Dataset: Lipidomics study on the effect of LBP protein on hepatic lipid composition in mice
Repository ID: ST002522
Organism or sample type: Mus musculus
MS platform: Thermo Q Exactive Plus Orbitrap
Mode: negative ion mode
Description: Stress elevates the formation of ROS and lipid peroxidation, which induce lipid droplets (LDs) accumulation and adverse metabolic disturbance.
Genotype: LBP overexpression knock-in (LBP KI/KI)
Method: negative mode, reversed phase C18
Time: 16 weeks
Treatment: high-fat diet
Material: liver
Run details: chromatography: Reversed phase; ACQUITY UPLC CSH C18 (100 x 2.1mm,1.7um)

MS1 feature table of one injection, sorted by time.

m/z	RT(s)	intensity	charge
204.978	1023	4.3e4	-
405.265	1024	9.8e4	-
301.545	1024	7.4e4	-
527.391	1025	1.0e5	-
241.024	1025	7.8e4	-
221.080	1025	3.9e4	-
325.236	1027	4.0e4	-
241.179	1028	6.0e4	-
293.210	1028	5.5e4	-
281.210	1028	4.6e4	-
311.184	1028	3.9e4	-
944.859	1030	2.7e5	1
207.868	1031	5.2e4	-
208.943	1031	4.3e4	-
588.687	1033	2.2e5	-
877.658	1033	1.7e5	1
587.686	1033	9.5e4	-
309.169	1033	6.8e4	-
500.823	1033	6.1e4	-
455.099	1033	6.0e4	-
231.869	1033	6.0e4	-
429.148	1033	4.7e4	-
295.189	1033	4.4e4	-
496.751	1033	3.8e4	-
254.773	1034	7.9e4	-
425.862	1034	5.3e4	-
494.103	1034	5.0e4	-
240.927	1034	4.7e4	-
316.872	1034	4.5e4	-
364.875	1034	4.1e4	-
277.874	1034	4.0e4	-
333.133	1035	3.0e5	1
306.917	1035	2.7e5	-
439.885	1035	1.8e5	-
238.930	1035	1.7e5	-
374.904	1035	1.6e5	-
442.891	1035	1.4e5	-
520.906	1035	1.4e5	-
510.878	1035	1.1e5	-
446.903	1035	1.1e5	-
